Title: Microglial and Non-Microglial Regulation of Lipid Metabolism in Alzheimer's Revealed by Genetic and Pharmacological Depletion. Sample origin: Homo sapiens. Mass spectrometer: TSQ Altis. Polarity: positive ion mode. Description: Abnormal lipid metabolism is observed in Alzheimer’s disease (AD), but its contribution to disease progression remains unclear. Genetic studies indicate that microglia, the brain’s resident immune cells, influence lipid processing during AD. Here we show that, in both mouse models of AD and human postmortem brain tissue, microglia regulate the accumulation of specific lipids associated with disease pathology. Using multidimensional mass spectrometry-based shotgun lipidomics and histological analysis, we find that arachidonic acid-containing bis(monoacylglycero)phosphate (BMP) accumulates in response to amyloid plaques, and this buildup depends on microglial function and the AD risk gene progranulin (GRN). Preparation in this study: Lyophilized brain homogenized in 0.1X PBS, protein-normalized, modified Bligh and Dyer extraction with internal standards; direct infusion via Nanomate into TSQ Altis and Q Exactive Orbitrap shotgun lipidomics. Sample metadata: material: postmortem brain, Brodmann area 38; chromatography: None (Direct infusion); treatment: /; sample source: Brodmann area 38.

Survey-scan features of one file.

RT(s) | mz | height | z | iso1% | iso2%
37 | 771.3 | 5.2e5 | - | - | -
37 | 662.1 | 5.2e5 | - | - | -
37 | 668.4 | 4.9e5 | - | - | -
37 | 562.6 | 4.8e5 | - | - | -
37 | 904.8 | 4.8e5 | - | - | -
37 | 703.5 | 4.7e5 | - | - | -
37 | 844.6 | 4.5e5 | - | - | -
38 | 737.1 | 9.1e5 | - | - | -
38 | 593.1 | 6.3e5 | - | - | -
38 | 701.7 | 6.0e5 | - | - | -
38 | 978.9 | 5.7e5 | - | - | -
39 | 606.6 | 5.2e5 | - | - | -
39 | 653.8 | 5.1e5 | - | - | -
40 | 622.5 | 6.4e5 | - | - | -
40 | 530.0 | 5.5e5 | - | - | -
40 | 762.1 | 4.7e5 | - | - | -
41 | 594.9 | 7.3e5 | - | - | -
41 | 684.9 | 6.2e5 | - | - | -
41 | 667.4 | 5.2e5 | - | - | -
41 | 721.4 | 5.0e5 | - | - | -
42 | 660.1 | 5.6e5 | - | - | -
42 | 683.9 | 4.6e5 | - | - | -
43 | 694.7 | 1.0e6 | - | - | -
43 | 691.4 | 8.7e5 | - | - | -
43 | 701.0 | 6.3e5 | - | - | -
43 | 615.4 | 5.2e5 | - | - | -
43 | 634.6 | 4.6e5 | - | - | -
43 | 840.3 | 4.6e5 | - | - | -
44 | 723.3 | 7.3e5 | - | - | -
44 | 635.8 | 5.0e5 | - | - | -
45 | 693.5 | 1.0e6 | - | - | -
45 | 582.4 | 8.7e5 | - | - | -
45 | 581.4 | 7.2e5 | - | - | -
45 | 812.3 | 5.9e5 | - | - | -
45 | 744.3 | 5.3e5 | - | - | -
45 | 615.8 | 4.8e5 | - | - | -
46 | 611.5 | 1.0e6 | - | - | -
46 | 664.6 | 6.6e5 | - | - | -
46 | 661.6 | 6.2e5 | - | - | -
46 | 777.3 | 6.1e5 | - | - | -
46 | 688.6 | 5.6e5 | - | - | -
46 | 719.2 | 5.2e5 | - | - | -
47 | 736.0 | 5.6e5 | - | - | -
47 | 689.7 | 5.2e5 | - | - | -
47 | 720.5 | 5.0e5 | - | - | -
47 | 865.5 | 5.0e5 | - | - | -
47 | 655.8 | 4.5e5 | - | - | -
47 | 601.7 | 4.4e5 | - | - | -
48 | 693.0 | 6.7e5 | - | - | -
48 | 704.0 | 5.9e5 | - | - | -
48 | 577.5 | 4.9e5 | - | - | -
48 | 921.8 | 4.6e5 | - | - | -
49 | 750.5 | 6.5e5 | - | - | -
49 | 649.9 | 5.3e5 | - | - | -
49 | 635.4 | 4.8e5 | - | - | -
50 | 749.3 | 6.6e5 | - | - | -
50 | 749.8 | 6.2e5 | - | - | -
50 | 727.1 | 5.5e5 | - | - | -
50 | 779.1 | 5.3e5 | - | - | -
50 | 583.2 | 5.1e5 | - | - | -
50 | 716.1 | 5.0e5 | - | - | -
50 | 578.3 | 4.8e5 | - | - | -
51 | 688.3 | 4.9e5 | - | - | -
51 | 562.3 | 4.5e5 | - | - | -
52 | 732.4 | 7.1e5 | - | - | -
52 | 753.0 | 6.8e5 | - | - | -
52 | 613.8 | 5.4e5 | - | - | -
52 | 692.1 | 5.3e5 | - | - | -
52 | 677.9 | 5.2e5 | - | - | -
53 | 512.3 | 9.6e5 | 1 | 54 | -
53 | 746.7 | 6.0e5 | - | - | -
53 | 609.0 | 5.1e5 | - | - | -
53 | 547.5 | 4.7e5 | - | - | -
54 | 743.7 | 6.3e5 | - | - | -
54 | 725.0 | 6.1e5 | - | - | -
54 | 675.2 | 6.0e5 | - | - | -
54 | 895.6 | 5.7e5 | - | - | -
54 | 802.9 | 5.3e5 | - | - | -
54 | 894.6 | 5.1e5 | - | - | -
54 | 815.2 | 4.8e5 | - | - | -
54 | 701.2 | 4.5e5 | - | - | -
55 | 603.3 | 9.9e5 | - | - | -
55 | 758.6 | 9.9e5 | - | - | -
55 | 916.9 | 5.4e5 | - | - | -
55 | 917.5 | 5.4e5 | - | - | -
55 | 604.7 | 5.2e5 | - | - | -
55 | 603.8 | 4.6e5 | - | - | -
55 | 846.0 | 4.5e5 | - | - | -
56 | 705.8 | 5.5e5 | - | - | -
56 | 761.8 | 5.2e5 | - | - | -
56 | 636.3 | 5.0e5 | - | - | -
57 | 780.9 | 7.2e5 | - | - | -
57 | 592.4 | 5.9e5 | - | - | -
57 | 633.0 | 5.9e5 | - | - | -
57 | 830.6 | 4.4e5 | - | - | -
58 | 565.3 | 1.0e6 | - | - | -
58 | 714.8 | 8.0e5 | - | - | -
58 | 677.5 | 5.6e5 | - | - | -
58 | 751.9 | 5.5e5 | - | - | -
58 | 615.0 | 4.8e5 | - | - | -
58 | 511.2 | 4.6e5 | - | - | -
58 | 808.0 | 4.5e5 | - | - | -
59 | 727.4 | 6.8e5 | - | - | -
59 | 621.3 | 5.7e5 | - | - | -
59 | 672.9 | 5.1e5 | - | - | -
59 | 703.5 | 5.0e5 | - | - | -
60 | 724.5 | 6.5e5 | - | - | -
60 | 707.6 | 5.0e5 | - | - | -
60 | 972.5 | 4.9e5 | - | - | -
301 | 609.6 | 6.9e5 | - | - | -
301 | 832.7 | 6.8e5 | - | - | -
301 | 653.7 | 6.7e5 | - | - | -
301 | 627.3 | 6.6e5 | - | - | -
301 | 641.9 | 5.4e5 | - | - | -
301 | 928.3 | 4.9e5 | - | - | -
302 | 730.6 | 8.3e5 | - | - | -
302 | 686.1 | 6.5e5 | - | - | -
302 | 746.3 | 5.0e5 | - | - | -
302 | 658.9 | 4.5e5 | - | - | -
303 | 763.6 | 9.7e5 | - | - | -
303 | 718.3 | 7.6e5 | - | - | -
303 | 684.2 | 7.4e5 | - | - | -
303 | 633.8 | 7.1e5 | - | - | -
303 | 700.2 | 6.5e5 | - | - | -
303 | 804.8 | 6.0e5 | - | - | -
303 | 678.0 | 5.9e5 | - | - | -
303 | 649.5 | 4.9e5 | - | - | -
303 | 761.5 | 4.5e5 | - | - | -
304 | 737.2 | 1.1e6 | - | - | -
304 | 601.3 | 1.0e6 | - | - | -
304 | 600.5 | 7.1e5 | - | - | -
304 | 786.4 | 5.5e5 | - | - | -
304 | 646.8 | 5.0e5 | - | - | -
304 | 702.5 | 4.9e5 | - | - | -
305 | 694.1 | 1.3e6 | - | - | -
305 | 679.6 | 9.0e5 | - | - | -
305 | 660.5 | 6.6e5 | - | - | -
305 | 617.2 | 5.1e5 | - | - | -
305 | 954.6 | 4.9e5 | - | - | -
305 | 717.2 | 4.5e5 | - | - | -
305 | 720.2 | 9.0e5 | - | - | -
305 | 780.0 | 8.6e5 | - | - | -
305 | 647.4 | 8.0e5 | - | - | -
305 | 777.6 | 7.4e5 | - | - | -
305 | 675.6 | 6.8e5 | - | - | -
305 | 653.0 | 6.6e5 | - | - | -
305 | 678.8 | 6.4e5 | - | - | -
305 | 745.3 | 5.4e5 | - | - | -
305 | 731.7 | 5.1e5 | - | - | -
305 | 644.4 | 5.1e5 | - | - | -
305 | 807.1 | 4.6e5 | - | - | -
306 | 686.7 | 9.5e5 | - | - | -
306 | 687.6 | 7.3e5 | - | - | -
307 | 752.8 | 1.3e6 | - | - | -
307 | 621.5 | 7.0e5 | - | - | -
307 | 620.4 | 5.5e5 | - | - | -
307 | 617.7 | 5.2e5 | - | - | -
308 | 673.4 | 7.0e5 | - | - | -
308 | 703.0 | 6.4e5 | - | - | -
308 | 834.8 | 6.1e5 | - | - | -
308 | 762.2 | 5.0e5 | - | - | -
308 | 600.9 | 5.0e5 | - | - | -
309 | 664.7 | 8.9e5 | - | - | -
309 | 645.4 | 8.0e5 | - | - | -
309 | 660.2 | 6.9e5 | - | - | -
309 | 635.3 | 6.0e5 | - | - | -
309 | 604.6 | 5.5e5 | - | - | -
309 | 720.9 | 4.8e5 | - | - | -
309 | 619.0 | 4.8e5 | - | - | -
309 | 972.1 | 4.6e5 | - | - | -
309 | 824.1 | 4.5e5 | - | - | -
309 | 709.1 | 7.8e5 | - | - | -
309 | 674.8 | 6.7e5 | - | - | -
309 | 704.7 | 6.4e5 | - | - | -
309 | 676.4 | 5.7e5 | - | - | -
310 | 618.1 | 6.2e5 | - | - | -
310 | 616.2 | 6.1e5 | - | - | -
310 | 697.2 | 5.3e5 | - | - | -
310 | 829.6 | 4.7e5 | - | - | -
310 | 716.5 | 4.6e5 | - | - | -
311 | 625.7 | 9.6e5 | 1 | 59 | -
311 | 640.3 | 7.4e5 | - | - | -
311 | 634.3 | 7.1e5 | - | - | -
311 | 776.6 | 7.0e5 | - | - | -
311 | 656.8 | 6.6e5 | - | - | -
311 | 745.8 | 5.9e5 | - | - | -
311 | 645.9 | 5.5e5 | - | - | -
311 | 730.9 | 4.8e5 | - | - | -
311 | 665.9 | 4.7e5 | - | - | -
311 | 650.6 | 4.5e5 | - | - | -
312 | 758.2 | 9.7e5 | - | - | -
312 | 654.5 | 7.9e5 | - | - | -
312 | 719.0 | 7.0e5 | - | - | -
312 | 607.1 | 5.4e5 | - | - | -
312 | 848.8 | 5.1e5 | - | - | -
312 | 663.7 | 5.0e5 | - | - | -
312 | 698.1 | 4.9e5 | - | - | -
313 | 723.5 | 1.2e6 | - | - | -
313 | 704.2 | 8.8e5 | - | - | -
313 | 699.6 | 7.2e5 | - | - | -
